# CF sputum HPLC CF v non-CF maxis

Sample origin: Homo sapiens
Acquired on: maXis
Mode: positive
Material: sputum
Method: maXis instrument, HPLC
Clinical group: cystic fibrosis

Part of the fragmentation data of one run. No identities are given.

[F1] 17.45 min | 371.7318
# Abundant [33-100%]
183.1503, 187.1079, 211.1444, 310.2142
# Less abundant [8-33%]
106.0506, 127.0842, 142.0863, 184.1503, 215.1028, 312.1509, 313.1577
# Low abundance [0-8%]
131.1210, 139.0914, 169.1017, 185.1652, 188.1112, 211.0208, 213.0850, 228.1741, 234.1456, 241.0781, 241.1516, 256.1667, 282.2217, 283.1658, 294.1465, 311.2125, 369.1957

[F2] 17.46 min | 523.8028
# Abundant [33-100%]
116.0705, 120.0805
# Less abundant [8-33%]
101.0692, 102.0750, 121.0837, 130.0792, 136.0796, 143.1187, 171.1137, 217.1409, 226.1175, 244.1296, 273.1601, 282.2251, 305.6796, 318.1841, 324.1650, 387.2314, 395.4884, 402.2264, 517.2764
# Low abundance [0-8%]
173.0896, 188.1069, 306.1445, 337.0248, 341.1874, 472.7662, 484.2954

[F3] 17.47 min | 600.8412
# Abundant [33-100%]
116.0709, 472.2549
# Less abundant [8-33%]
226.1194, 227.1055, 297.1910, 323.1702, 324.1618, 325.1866, 326.1865, 341.1831, 382.2112, 382.7184, 444.2646, 445.2616, 473.2624
# Low abundance [0-8%]
120.0816, 136.0838, 155.0819, 198.1241, 212.1033, 309.1920, 326.2174, 333.6861, 359.1698, 420.2184, 439.2351, 535.2922, 586.3347

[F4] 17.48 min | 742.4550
# Abundant [33-100%]
211.1446, 310.2126, 311.2133, 312.1559, 425.2423, 524.3089, 528.3387
# Less abundant [8-33%]
183.1517, 185.1657, 212.1432, 213.1623, 219.1277, 228.1708, 282.2180, 318.2016, 395.3038, 397.2440, 423.2998, 426.2400, 427.2473, 492.3304, 496.3140, 497.3168, 524.3746, 525.3117, 529.3443, 637.3954, 638.3901

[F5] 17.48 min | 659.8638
# Abundant [33-100%]
376.1853, 458.2407, 459.2382
# Less abundant [8-33%]
155.0839, 212.1066, 266.1487, 279.1340, 326.6801, 331.1858, 359.1724, 360.1780, 377.1895, 424.2286, 430.2431, 431.2504, 440.2304, 460.2470, 472.7652, 473.2410, 555.3088, 570.2893, 571.2980, 576.1431, 652.3326
# Low abundance [0-8%]
266.1714, 278.1454, 280.1347, 373.2158

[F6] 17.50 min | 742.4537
# Abundant [33-100%]
211.1445, 310.2135, 312.1566, 423.2961, 425.2385, 524.3099, 528.3402
# Less abundant [8-33%]
183.1493, 187.1084, 212.1479, 213.1596, 215.1053, 219.1330, 282.2176, 311.2191, 313.1596, 395.3008, 397.2418, 426.2444, 427.2363, 492.3230, 496.3134, 525.3090, 529.3420, 539.3375, 637.3859, 638.3922
# Low abundance [0-8%]
228.1723

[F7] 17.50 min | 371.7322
# Abundant [33-100%]
183.1495, 187.1085, 211.1434, 310.2105, 312.1552
# Less abundant [8-33%]
106.0490, 127.0853, 142.0861, 184.1560, 188.1103, 212.1479, 215.1031, 311.2135, 313.1564
# Low abundance [0-8%]
98.0245, 107.0596, 128.0871, 157.9290, 182.8033, 185.1656, 201.1230, 209.1290, 219.1343, 280.1683, 282.2213, 283.2174, 309.0492, 311.7006

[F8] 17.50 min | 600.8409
# Abundant [33-100%]
116.0709, 444.2620, 472.2571
# Less abundant [8-33%]
117.0738, 120.0844, 175.1174, 212.1322, 226.1181, 227.1096, 260.1726, 297.1936, 323.1649, 325.1864, 341.1811, 342.1790, 382.2082, 382.7260, 420.2259, 430.7363, 431.2355, 438.2325, 445.2608, 454.2510, 473.2581, 474.9390, 503.3025, 517.2812, 535.2859

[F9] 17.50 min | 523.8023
# Abundant [33-100%]
116.0711, 120.0822, 318.1787
# Less abundant [8-33%]
101.0712, 127.0859, 143.1187, 171.1136, 172.1154, 179.1206, 181.1325, 227.1170, 273.1572, 292.1743, 302.0468, 308.1691, 319.1784, 324.1568, 325.6989, 347.1885, 389.2204, 390.2154, 420.2217, 438.2361, 439.2266, 458.2215, 480.4967, 503.3044, 517.2733

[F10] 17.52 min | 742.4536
# Abundant [33-100%]
211.1446, 310.2133, 312.1545, 425.2399, 524.3069, 528.3390
# Less abundant [8-33%]
183.1474, 185.1648, 212.1470, 213.1607, 282.2185, 311.2161, 318.2031, 395.3035, 397.2445, 423.2972, 424.2976, 426.2417, 496.3146, 525.3093, 529.3425, 637.3935, 638.3956
# Low abundance [0-8%]
228.1689, 312.2148, 520.3161, 526.3100, 530.3444

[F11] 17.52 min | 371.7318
# Abundant [33-100%]
183.1501, 187.1080, 211.1458, 310.2131, 312.1537
# Less abundant [8-33%]
106.0499, 127.0861, 142.0867, 185.1619, 212.1472, 215.1006, 282.2220, 311.2142
# Low abundance [0-8%]
108.0596, 114.0511, 130.0521, 132.1006, 157.1679, 170.0784, 184.1201, 184.1541, 188.1108, 213.1591, 219.1407, 271.1114, 295.1280, 313.1572, 327.1741

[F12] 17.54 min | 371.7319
# Abundant [33-100%]
183.1490, 187.1088, 211.1447, 312.1555
# Less abundant [8-33%]
106.0500, 127.0872, 142.0866, 184.1510, 185.1622, 188.1095, 212.1464, 213.1569, 215.1011, 219.1353, 228.1702, 282.2189, 310.2115
# Low abundance [0-8%]
143.1227, 169.0964, 170.0870, 197.1230, 255.1736, 283.1669, 294.1384, 311.2171, 313.1601, 320.1943, 328.2552

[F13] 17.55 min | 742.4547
# Abundant [33-100%]
211.1434, 310.2123, 423.2967, 425.2391, 524.3088, 528.3392
# Less abundant [8-33%]
183.1470, 213.1600, 215.1008, 219.1330, 282.2164, 311.2173, 312.1532, 313.1603, 318.2037, 379.2253, 395.3029, 397.2484, 424.3052, 426.2423, 496.3134, 525.3097, 529.3391, 637.3869, 638.3996
# Low abundance [0-8%]
215.1389, 228.1720, 530.3405

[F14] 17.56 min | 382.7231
# Abundant [33-100%]
187.1078
# Less abundant [8-33%]
120.0773, 127.0864, 142.0862, 149.0044, 199.1300, 211.1429, 215.1063, 282.2169, 310.2130
# Low abundance [0-8%]
106.0493, 126.9914, 128.1028, 130.0498, 151.1061, 156.0806, 184.1552, 187.1513, 192.0678, 201.1212, 209.0897, 219.1289, 220.0865, 237.0906, 251.1639, 275.0505, 340.1981, 359.6716

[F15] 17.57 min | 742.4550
# Abundant [33-100%]
211.1443, 310.2128, 312.1555, 425.2392, 524.3093, 528.3377
# Less abundant [8-33%]
183.1488, 213.1574, 215.1024, 282.2185, 311.2139, 313.1565, 397.2469, 423.2968, 426.2421, 496.3159, 497.3246, 525.3077, 529.3424, 538.3237, 637.3948, 638.3940
# Low abundance [0-8%]
212.1496, 228.1701, 312.2207, 395.2989, 424.3015, 530.3366

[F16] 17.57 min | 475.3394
# Abundant [33-100%]
110.0277, 111.0540, 115.0874, 120.0791, 128.0915, 136.0772, 154.1221, 155.0804, 169.0850, 171.0685, 171.1153, 185.1682, 187.1066, 188.1154, 199.0963, 201.1181, 203.1252, 207.1543, 209.0961, 211.1479, 229.1511, 231.1829, 243.1100, 244.0719, 310.1021, 326.2505, 414.0871, 429.1253

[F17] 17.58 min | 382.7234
# Abundant [33-100%]
187.1080
# Less abundant [8-33%]
142.0872, 188.1160, 209.0829, 211.1433, 215.1001, 310.2067
# Low abundance [0-8%]
110.0611, 111.9062, 125.0786, 127.0883, 128.0298, 140.0804, 152.0690, 169.0968, 183.1515, 185.0925, 186.9309, 216.1081, 217.1528, 219.1230, 311.2058, 312.1552, 336.2313, 342.6874, 352.2455, 373.7152, 380.2348

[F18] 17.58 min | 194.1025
# Abundant [33-100%]
152.0611, 165.0703
# Less abundant [8-33%]
56.8974, 58.9018, 97.9457, 128.0654, 135.0647, 138.8220, 141.0669, 151.0550, 153.0658, 158.9450, 165.0123, 166.0769, 167.0827, 168.0860, 169.0590, 178.0635, 179.0669, 180.0758, 181.0789, 191.0881
# Low abundance [0-8%]
118.0648, 129.0677, 138.9368, 169.9599, 192.0829

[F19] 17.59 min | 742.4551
# Abundant [33-100%]
211.1445, 310.2135, 312.1555, 425.2409, 524.3083, 528.3385
# Less abundant [8-33%]
183.1490, 213.1606, 215.1017, 219.1342, 282.2188, 311.2155, 313.1623, 318.1994, 395.2991, 397.2453, 423.2959, 424.3011, 426.2447, 496.3149, 525.3114, 529.3440, 538.3203, 637.3919
# Low abundance [0-8%]
212.1478, 228.1715, 492.3152, 526.3121

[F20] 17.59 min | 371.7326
# Abundant [33-100%]
183.1493, 187.1081, 211.1447, 312.1554
# Less abundant [8-33%]
106.0498, 142.0861, 184.1524, 185.1643, 212.1466, 215.1030, 219.1328, 282.2156, 310.2127, 326.1728
# Low abundance [0-8%]
127.0869, 169.0969, 170.0788, 188.1142, 198.1550, 202.1290, 213.1592, 216.1064, 229.1538, 264.2126, 300.1895, 311.2124, 313.1605, 327.1776

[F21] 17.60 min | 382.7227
# Abundant [33-100%]
187.1084, 211.1432
# Less abundant [8-33%]
102.0670, 127.0889, 142.0853, 183.1491, 188.1096, 212.1438, 310.2132, 312.1588
# Low abundance [0-8%]
98.0953, 129.1038, 144.0804, 169.0978, 170.9878, 186.8520, 189.1147, 201.1151, 207.0656, 209.0126, 209.0890, 213.1562, 214.1554, 226.8684, 229.0687, 311.2339, 328.1889, 364.2558

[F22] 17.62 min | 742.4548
# Abundant [33-100%]
211.1445, 310.2124, 312.1562, 425.2389, 524.3091, 528.3398
# Less abundant [8-33%]
183.1485, 212.1458, 213.1595, 215.1019, 282.2209, 311.2148, 313.1575, 318.1997, 395.3012, 397.2505, 423.2966, 424.2978, 426.2470, 496.3162, 525.3126, 529.3409, 637.3956
# Low abundance [0-8%]
185.1657, 187.1078, 379.2324, 526.3152, 530.3462

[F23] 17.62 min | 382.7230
# Abundant [33-100%]
187.1077
# Less abundant [8-33%]
124.0747, 127.0853, 142.0866, 188.1120, 197.0340, 209.0905, 211.1436, 219.1297, 310.2160, 326.1677, 350.2045
# Low abundance [0-8%]
99.0941, 141.9051, 143.0822, 169.1064, 199.1242, 204.9510, 209.1390, 215.1008, 221.1286, 308.6716, 312.1612, 325.6975, 332.1964, 340.1121, 340.1671, 368.6933

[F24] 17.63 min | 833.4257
# Abundant [33-100%]
229.1564, 583.3143
# Less abundant [8-33%]
230.1574, 286.1745, 340.1830, 357.2031, 584.3094, 780.3991
# Low abundance [0-8%]
126.0565, 133.0573, 211.1536, 226.9492, 228.1758, 231.1676, 278.1105, 354.2025, 355.1535, 356.1590, 413.1972, 441.1721, 567.2865, 581.2695, 586.3326, 682.3960, 694.3609, 740.3024, 779.4117, 779.4490

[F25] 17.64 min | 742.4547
# Abundant [33-100%]
211.1442, 310.2121, 425.2389, 524.3075, 528.3396
# Less abundant [8-33%]
183.1490, 212.1466, 213.1606, 215.1005, 282.2170, 311.2175, 312.1557, 318.2047, 395.3031, 397.2427, 423.2966, 424.2964, 426.2415, 496.3111, 525.3102, 529.3468, 637.3922
# Low abundance [0-8%]
187.1073, 228.1719, 437.2748, 492.3217, 526.3176, 530.3412

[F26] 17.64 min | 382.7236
# Abundant [33-100%]
187.1080
# Less abundant [8-33%]
127.0855, 142.0880, 143.0874, 169.0919, 183.1474, 211.1448, 212.1458, 213.1596, 215.1047, 310.2149
# Low abundance [0-8%]
127.1056, 128.0713, 135.0462, 145.0605, 152.0716, 167.1126, 184.1578, 185.1628, 189.1199, 201.1240, 209.1248, 311.2053, 314.9593, 316.6799, 320.1174, 368.0257, 372.2139

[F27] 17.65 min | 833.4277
# Abundant [33-100%]
229.1542, 583.3100
# Less abundant [8-33%]
230.1566, 286.1755, 355.1616, 441.1788, 498.2020, 584.3190
# Low abundance [0-8%]
120.8896, 183.1528, 222.0906, 231.1617, 339.2071, 350.4262, 357.2125, 358.1950, 385.2532, 413.1797, 414.2031, 565.2940, 585.3120, 682.3719, 689.3777, 738.2865, 742.1811, 742.4844, 779.4464

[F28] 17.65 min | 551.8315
# Abundant [33-100%]
132.1011, 173.1284, 201.1231, 219.1357
# Less abundant [8-33%]
89.9335, 92.0632, 115.9631, 118.0863, 132.1280, 159.0979, 174.1335, 187.1071, 189.1308, 197.1290, 202.1277, 377.2092, 405.1704, 451.7576, 472.0058, 481.9933, 486.7600, 502.2941, 503.2929, 509.9884, 510.9890
# Low abundance [0-8%]
215.1388, 329.1945, 511.9543

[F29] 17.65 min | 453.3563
# Abundant [33-100%]
100.1127, 209.1644, 210.1482, 326.2822, 435.3320
# Less abundant [8-33%]
116.0728, 120.0812, 134.0500, 139.0868, 157.0607, 197.1290, 201.1240, 211.1562, 216.0262, 226.1930, 228.1578, 254.1597, 271.0687, 288.0160, 301.0662, 302.1469, 309.2468, 327.2854, 336.2271, 338.2314, 345.6712, 435.3790, 436.3355

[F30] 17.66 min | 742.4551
# Abundant [33-100%]
211.1443, 310.2124, 312.1546, 425.2390, 524.3075, 528.3395
# Less abundant [8-33%]
183.1482, 185.1655, 213.1574, 282.2169, 311.2151, 313.1591, 318.2025, 397.2429, 407.2290, 423.2973, 424.3018, 426.2391, 496.3148, 525.3140, 529.3425, 637.3865
# Low abundance [0-8%]
212.1490, 312.2219, 314.1633, 395.3001, 398.2394, 638.3910

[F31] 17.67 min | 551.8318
# Abundant [33-100%]
132.1017, 173.1292, 201.1226, 219.1336
# Less abundant [8-33%]
174.1324, 177.0829, 187.1063, 202.1268, 220.1393, 279.1295, 333.6972, 386.2128, 452.2667, 455.2619, 528.0025
# Low abundance [0-8%]
101.0672, 115.9678, 186.0919, 285.1686, 293.1625, 294.1792, 342.6948, 368.1974, 377.2146, 419.8314, 423.9108, 486.3014, 550.3168

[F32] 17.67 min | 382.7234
# Abundant [33-100%]
187.1078
# Less abundant [8-33%]
98.0225, 106.0478, 120.0797, 127.0869, 142.0846, 168.0912, 169.0989, 183.1481, 188.1109, 211.1441, 215.0993, 237.0783, 246.1323, 312.1535, 318.2066
# Low abundance [0-8%]
124.0734, 129.0880, 137.0847, 153.0700, 197.1263, 213.1547, 251.1418, 285.0881, 289.0899, 299.0241, 340.2590, 381.2083

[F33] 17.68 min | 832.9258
# Abundant [33-100%]
229.1539
# Less abundant [8-33%]
116.0749, 183.1555, 193.1051, 200.2537, 230.1572, 286.1756, 356.1585, 442.1776, 498.1887, 499.1921, 524.2950, 552.2773, 583.3102, 584.2970, 638.2665, 826.2419
# Low abundance [0-8%]
278.1172, 287.1784, 357.2174, 413.1854, 441.1817, 551.2733, 584.3375, 779.4184, 780.4426

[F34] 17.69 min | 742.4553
# Abundant [33-100%]
211.1429, 310.2139, 312.1548, 423.2944, 425.2397, 524.3075, 528.3400
# Less abundant [8-33%]
183.1483, 184.1494, 213.1561, 215.1048, 282.2180, 311.2167, 313.1620, 318.2033, 319.2092, 397.2448, 424.2964, 426.2391, 496.3138, 497.3207, 525.3096, 529.3441, 609.3995, 637.3938
# Low abundance [0-8%]
215.1372, 530.3400, 538.3237

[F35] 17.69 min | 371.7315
# Abundant [33-100%]
183.1501, 187.1079, 211.1438
# Less abundant [8-33%]
106.0500, 142.0867, 169.0971, 212.1472, 213.1591, 215.1030, 282.2192, 310.2121, 311.2124, 312.1584
# Low abundance [0-8%]
127.0867, 169.1444, 184.1499, 188.1111, 191.0248, 199.1328, 207.1427, 219.1329, 228.1728, 241.1567, 283.1621, 294.1434, 320.1920, 328.1847, 362.1679

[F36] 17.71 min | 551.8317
# Abundant [33-100%]
173.1279, 201.1226, 219.1339
# Less abundant [8-33%]
132.1028, 174.1301, 220.1389, 429.2581, 451.7588
# Low abundance [0-8%]
113.1039, 129.1047, 133.1046, 136.0762, 187.1078, 247.1452, 318.2002, 333.6886, 342.6908, 386.2107, 414.4833, 440.2125, 443.2586, 452.2587, 452.7507, 453.9667, 502.2946, 508.7831, 536.2709, 542.8007

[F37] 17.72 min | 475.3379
# Abundant [33-100%]
97.0681, 102.0528, 127.0840, 129.0980, 143.0441, 143.0798, 167.0539, 169.1262, 177.1198, 227.1678, 243.0818, 251.1542, 268.1611, 278.9813, 282.1465, 304.9975, 314.1762, 317.1716, 333.2322, 343.8880, 355.0822, 363.1257, 363.1560, 386.0250, 386.9083, 389.2150, 455.3529, 473.0730

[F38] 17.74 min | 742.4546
# Abundant [33-100%]
211.1442, 310.2122, 312.1568, 423.2968, 425.2405, 524.3079, 528.3370
# Less abundant [8-33%]
183.1486, 212.1478, 213.1612, 215.1027, 282.2157, 311.2180, 313.1545, 318.1998, 395.3012, 398.2433, 424.3000, 426.2438, 496.3123, 525.3120, 529.3368, 637.3947, 638.3983
# Low abundance [0-8%]
185.1662, 217.1195, 228.1683, 314.1733

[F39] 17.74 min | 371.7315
# Abundant [33-100%]
106.0504, 183.1493, 187.1081, 211.1446, 312.1556
# Less abundant [8-33%]
127.0878, 142.0864, 170.0780, 184.1512, 185.1670, 188.1133, 212.1467, 215.1065, 219.1325, 282.2191, 310.2130, 311.2193
# Low abundance [0-8%]
55.0043, 107.0616, 147.0788, 169.1000, 199.1354, 210.0169, 228.1682, 239.1367, 313.1538, 326.1731, 328.1888

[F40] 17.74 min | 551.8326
# Abundant [33-100%]
173.1297, 219.1330
# Less abundant [8-33%]
132.1023, 174.1294, 187.1075, 201.1210, 202.1259, 221.1464, 229.1198, 229.1559, 261.1257, 306.1420, 386.2169, 451.7595, 486.2702
# Low abundance [0-8%]
120.0930, 127.0876, 155.0811, 174.1033, 220.1320, 221.1021, 297.1875, 342.2053, 411.7195, 420.7401, 428.7594, 523.6849, 526.9931

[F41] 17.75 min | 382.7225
# Abundant [33-100%]
187.1080, 211.1434
# Less abundant [8-33%]
106.0508, 127.0873, 142.0867, 183.1471, 188.1117, 209.0882, 215.1063, 310.2102, 313.1587
# Low abundance [0-8%]
126.1280, 130.8308, 150.0554, 155.1207, 169.0966, 170.0838, 202.0921, 245.0293, 310.2524, 311.2247, 312.1595, 316.6727, 318.1887, 331.0330, 340.9633, 342.2457, 350.2043

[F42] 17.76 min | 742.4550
# Abundant [33-100%]
211.1446, 310.2125, 312.1552, 423.2960, 425.2399, 524.3071, 528.3385
# Less abundant [8-33%]
183.1491, 212.1481, 213.1588, 282.2180, 311.2162, 313.1575, 318.2032, 397.2460, 426.2410, 496.3133, 525.3128, 529.3395, 538.3213, 637.3925
# Low abundance [0-8%]
187.1066, 215.1025, 219.1357, 395.3001, 424.2984, 427.2440, 638.3942

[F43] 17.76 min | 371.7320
# Abundant [33-100%]
183.1490, 187.1078, 211.1442
# Less abundant [8-33%]
106.0492, 142.0860, 212.1479, 213.1563, 215.1023, 310.2122, 312.1554, 313.1555
# Low abundance [0-8%]
115.0889, 127.0872, 148.0642, 169.0984, 170.0827, 184.1534, 185.1665, 188.1099, 219.1332, 228.1676, 280.1682, 282.2156, 283.2158, 300.1947, 311.2195, 314.1685, 326.2421

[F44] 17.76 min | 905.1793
# Abundant [33-100%]
147.0768, 234.1085, 430.2305, 701.3452
# Less abundant [8-33%]
130.0476, 198.0960, 199.0766, 216.0982, 235.1132, 244.1347, 315.1816, 352.2336, 375.1462, 431.2299, 432.2348, 517.2611, 555.2809, 598.9990, 607.8140, 643.3192, 646.3837, 665.4030, 665.8735, 699.3892, 704.3534, 716.3637, 829.4433, 830.4280

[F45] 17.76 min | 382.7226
# Abundant [33-100%]
187.1079
# Less abundant [8-33%]
127.0860, 142.0883, 188.1107, 211.1443, 310.2128
# Low abundance [0-8%]
120.0772, 121.0886, 128.0870, 129.0586, 152.0714, 169.0986, 170.0803, 178.9955, 181.8797, 182.0728, 183.1507, 191.1211, 205.1333, 205.2074, 209.0890, 213.1616, 215.1010, 304.1980, 311.2191, 312.1541, 343.0960, 376.2252

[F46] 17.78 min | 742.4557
# Abundant [33-100%]
211.1446, 310.2125, 312.1557, 423.2969, 425.2398, 524.3084, 528.3394
# Less abundant [8-33%]
183.1489, 213.1597, 215.1021, 282.2164, 311.2159, 318.2035, 395.3008, 397.2443, 426.2430, 496.3134, 525.3116, 529.3410, 637.3914, 638.3972
# Low abundance [0-8%]
185.1643, 212.1467, 313.1596, 424.3020, 526.3129, 530.3428, 538.3221

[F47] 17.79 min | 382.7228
# Abundant [33-100%]
187.1080
# Less abundant [8-33%]
127.0870, 142.0868, 209.0891, 211.1441, 215.1027, 310.2150
# Low abundance [0-8%]
106.0500, 128.0314, 128.0698, 143.0894, 152.0768, 169.0964, 170.0831, 183.1498, 188.1113, 189.1202, 212.1490, 216.1110, 219.1337, 241.1136, 304.1989, 311.2149, 312.1598, 381.1863

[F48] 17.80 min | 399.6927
# Abundant [33-100%]
187.1080, 188.0718
# Less abundant [8-33%]
101.0721, 106.0490, 121.0843, 127.0865, 129.1015, 142.0894, 159.0940, 169.0974, 188.1105, 205.0961, 215.1025, 230.1049, 241.0795, 263.1378, 266.1288, 276.1396, 312.1534, 333.1668, 366.1478, 368.1634, 369.1396, 381.1641, 382.1588, 383.1598, 385.1528, 386.1732

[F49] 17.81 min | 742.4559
# Abundant [33-100%]
211.1444, 310.2130, 312.1557, 423.2969, 425.2398, 524.3074, 528.3391
# Less abundant [8-33%]
183.1492, 282.2165, 311.2154, 318.2010, 397.2442, 424.2987, 426.2434, 496.3126, 525.3112, 529.3436, 637.3937
# Low abundance [0-8%]
212.1483, 213.1590, 215.1039, 228.1705, 313.1602, 395.3003, 407.2285, 526.3138, 530.3408, 638.3922

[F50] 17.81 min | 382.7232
# Abundant [33-100%]
187.1076
# Less abundant [8-33%]
127.0869, 142.0876, 183.1512, 188.1118, 209.0888, 211.1449, 215.1017, 310.2129
# Low abundance [0-8%]
106.0516, 128.0706, 150.0530, 169.0959, 170.0810, 219.1352, 237.0804, 282.2139, 311.2206, 312.1567, 313.1538, 340.1855

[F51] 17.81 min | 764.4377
# Abundant [33-100%]
126.0677, 170.0584, 173.0964, 173.1288, 204.0782, 211.1479, 213.1546, 213.1807, 214.1543, 215.1446, 243.1316, 245.0729, 310.2147, 327.2027, 420.2469, 423.3017, 438.2418, 462.2604, 480.2481, 504.2954, 512.7913, 522.2210, 529.3371, 529.7169, 649.3942, 659.4340, 679.2258, 747.4056
